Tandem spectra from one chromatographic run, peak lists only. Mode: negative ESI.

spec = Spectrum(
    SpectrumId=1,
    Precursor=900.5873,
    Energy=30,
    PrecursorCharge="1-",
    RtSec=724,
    peaks=[(88.0787, 3), (112.9853, 100), (113.9886, 6), (114.9894, 7), (122.9706, 3), (135.9662, 3), (199.0032, 4), (208.1264, 4), (222.9734, 3), (279.2333, 5), (325.9349, 4), (363.3380, 4), (431.9622, 3), (462.7590, 3), (492.8381, 3), (520.1998, 4), (628.1313, 4), (666.1353, 4)]
)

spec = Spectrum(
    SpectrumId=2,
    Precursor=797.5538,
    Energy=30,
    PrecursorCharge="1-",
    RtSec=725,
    peaks=[(279.2327, 100), (280.2362, 72), (281.2499, 2), (282.2522, 3), (449.3231, 2), (466.3303, 7), (467.3330, 7), (729.5624, 20)]
)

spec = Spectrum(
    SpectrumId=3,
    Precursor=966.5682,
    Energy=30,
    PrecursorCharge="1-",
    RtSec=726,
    peaks=[(112.8956, 2), (112.9853, 100), (279.2323, 3), (281.2487, 3), (407.9224, 2), (407.9541, 3), (665.9046, 3), (764.9462, 2), (806.5468, 2)]
)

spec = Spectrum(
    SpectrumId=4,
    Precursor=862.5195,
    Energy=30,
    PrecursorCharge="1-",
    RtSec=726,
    peaks=[(102.9565, 7), (104.0942, 3), (106.9423, 3), (112.8640, 3), (279.2327, 100), (439.1581, 3), (446.3049, 5), (464.3146, 12), (618.6483, 3), (726.5439, 23)]
)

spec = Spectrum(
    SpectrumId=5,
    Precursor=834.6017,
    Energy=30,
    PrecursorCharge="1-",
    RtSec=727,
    peaks=[(81.8926, 8), (96.8707, 9), (127.8423, 8), (141.0984, 8), (279.2326, 55), (280.2362, 100), (281.2374, 66), (282.2537, 12), (283.2648, 17), (284.2671, 35), (285.2710, 20), (406.6792, 9), (603.2712, 8), (605.3005, 10), (707.3305, 9), (709.2702, 10), (774.5818, 18)]
)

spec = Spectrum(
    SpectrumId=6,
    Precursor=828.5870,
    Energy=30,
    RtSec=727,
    peaks=[(168.0426, 3), (224.0691, 3), (277.2170, 8), (279.2328, 100), (281.2484, 96), (283.2638, 4), (504.3098, 3), (506.3264, 3), (768.5544, 10)]
)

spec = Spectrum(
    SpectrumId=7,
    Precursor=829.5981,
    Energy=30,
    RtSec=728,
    peaks=[(91.1258, 3), (104.1410, 3), (114.9504, 3), (143.8501, 3), (168.0427, 4), (224.0695, 3), (268.8787, 3), (269.7283, 3), (277.2167, 13), (278.2204, 8), (279.2326, 100), (280.2364, 65), (281.2484, 99), (282.1094, 3), (282.2517, 61), (283.2636, 4), (408.7685, 3), (769.5562, 17), (817.3616, 4)]
)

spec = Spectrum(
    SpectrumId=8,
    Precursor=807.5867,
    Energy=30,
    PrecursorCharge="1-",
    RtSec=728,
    peaks=[(78.9589, 8), (83.0662, 3), (122.9849, 3), (168.0429, 50), (255.2328, 5), (256.2359, 8), (257.2393, 4), (281.2484, 18), (282.2518, 20), (283.2539, 10), (284.2577, 4), (747.6024, 100), (757.5861, 3)]
)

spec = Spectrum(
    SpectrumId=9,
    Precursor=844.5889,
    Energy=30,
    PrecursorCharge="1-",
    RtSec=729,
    peaks=[(80.0379, 4), (91.0756, 4), (112.9854, 100), (113.9886, 7), (152.0248, 5), (174.2047, 6), (279.2324, 24), (281.2486, 6), (297.2816, 5), (336.8055, 5), (348.1338, 6), (351.9414, 5), (715.5703, 6), (716.5786, 34)]
)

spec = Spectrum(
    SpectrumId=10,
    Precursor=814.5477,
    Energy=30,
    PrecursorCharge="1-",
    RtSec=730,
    peaks=[(128.1489, 7), (185.0837, 6), (271.2173, 7), (277.1031, 7), (277.2170, 97), (279.2329, 49), (281.2484, 100), (282.2517, 79), (283.2533, 19), (283.2667, 8), (284.2672, 21), (286.3239, 7), (311.2945, 7), (406.7237, 8), (451.3719, 8), (494.3601, 8), (746.5621, 15), (754.5753, 15), (755.8713, 7), (781.1163, 7)]
)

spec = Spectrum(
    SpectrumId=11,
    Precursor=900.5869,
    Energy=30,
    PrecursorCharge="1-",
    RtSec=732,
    peaks=[(76.9644, 3), (82.0126, 4), (87.0179, 4), (101.0195, 3), (112.9854, 100), (113.9887, 4), (114.9896, 5), (120.1508, 3), (136.9658, 3), (162.0625, 3), (206.2515, 4), (219.1234, 4), (279.2339, 5), (280.2372, 5), (312.0637, 4), (450.9496, 4), (610.8030, 4)]
)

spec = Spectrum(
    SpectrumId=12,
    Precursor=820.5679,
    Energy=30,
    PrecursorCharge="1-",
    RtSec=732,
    peaks=[(78.9588, 7), (122.9847, 3), (168.0428, 39), (169.0463, 3), (269.2487, 3), (270.2513, 2), (277.2172, 19), (279.2327, 64), (281.2484, 22), (282.2518, 4), (283.2643, 19), (508.3411, 2), (752.5580, 2), (759.6003, 5), (760.6049, 100), (770.5696, 6)]
)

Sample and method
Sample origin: Helicoverpa armigera
MS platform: Thermo Fusion Tribrid Orbitrap
Study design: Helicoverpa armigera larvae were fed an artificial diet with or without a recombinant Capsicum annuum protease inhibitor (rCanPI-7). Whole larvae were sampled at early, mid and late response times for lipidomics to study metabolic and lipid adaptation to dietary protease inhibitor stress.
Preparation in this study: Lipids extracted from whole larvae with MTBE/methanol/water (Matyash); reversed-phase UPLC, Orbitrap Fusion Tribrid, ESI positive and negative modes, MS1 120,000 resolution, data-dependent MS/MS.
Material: whole larvae
Medium: artificial diet
Time: late response (48 h)
Treatment: artificial diet (control)
Method: negative mode
Project: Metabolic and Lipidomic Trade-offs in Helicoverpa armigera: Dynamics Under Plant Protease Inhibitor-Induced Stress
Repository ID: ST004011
